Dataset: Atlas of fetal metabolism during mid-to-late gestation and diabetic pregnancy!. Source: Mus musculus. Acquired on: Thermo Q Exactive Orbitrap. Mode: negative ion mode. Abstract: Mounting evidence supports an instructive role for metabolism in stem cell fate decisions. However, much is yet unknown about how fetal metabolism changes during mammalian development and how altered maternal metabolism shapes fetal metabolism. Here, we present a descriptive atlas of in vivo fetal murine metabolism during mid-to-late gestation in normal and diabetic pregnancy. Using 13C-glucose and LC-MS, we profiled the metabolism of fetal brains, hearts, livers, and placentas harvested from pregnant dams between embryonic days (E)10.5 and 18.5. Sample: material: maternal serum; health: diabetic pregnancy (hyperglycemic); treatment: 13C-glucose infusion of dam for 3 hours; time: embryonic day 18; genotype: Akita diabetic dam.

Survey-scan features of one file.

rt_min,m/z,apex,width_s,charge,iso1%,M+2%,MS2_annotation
9.77,123.0415,3.7e7,15,-,-,-,
9.77,145.5380,1.6e7,15,1,1,-,
9.77,143.0809,5.6e6,15,1,5,23,
9.77,187.0708,3.7e6,15,1,7,-,
9.77,203.0658,3.2e6,15,1,6,-,
9.77,72.7706,3.0e6,15,-,-,-,
9.77,114.0543,1.6e6,15,-,-,-,
9.77,247.0921,1.5e6,15,1,9,-,
9.77,272.0643,1.4e6,15,-,-,-,
9.77,101.0465,1.3e6,9,-,-,-,
9.77,273.0722,1.3e6,15,-,-,-,
9.77,720.0523,1.2e6,15,1,25,14,
9.77,222.4829,9.5e5,18,1,12,-,
9.77,173.0914,8.5e5,15,-,-,-,
9.77,201.0865,7.9e5,15,-,-,-,
9.77,88.0384,7.3e5,15,-,-,-,
9.77,116.0336,6.5e5,15,-,-,-,
9.77,231.0606,6.3e5,12,-,-,-,
9.82,291.0265,8.3e6,25,1,11,-,
9.82,291.1353,6.2e6,15,1,11,-,
9.82,291.0649,6.0e6,18,-,-,-,
9.82,291.0688,5.8e6,15,-,-,-,
9.82,290.9465,3.9e6,15,-,-,-,
9.82,291.0600,2.4e6,12,-,-,-,
9.82,291.1483,1.7e6,15,1,9,-,
9.82,291.0502,1.7e6,15,-,-,-,
9.82,145.0543,1.2e6,19,-,-,-,
9.82,291.0168,1.2e6,18,-,-,-,
9.82,230.9953,1.1e6,18,1,9,-,
9.82,343.9935,8.3e5,22,1,20,-,
9.88,291.0123,1.1e6,22,-,-,-,
9.88,291.1180,1.0e6,18,-,-,-,
9.88,313.0637,9.9e5,35,1,18,-,
9.88,523.0848,7.7e5,25,1,33,-,
9.97,389.0586,6.3e6,38,-,-,-,
9.97,605.1543,7.7e5,19,1,18,-,C20H30N4NaO16-
10.08,209.0287,7.4e5,17,1,9,-,
10.25,254.9804,5.3e6,20,1,9,4,
10.25,88.9864,1.3e6,16,-,-,-,
10.30,389.0488,2.3e6,13,1,11,4,
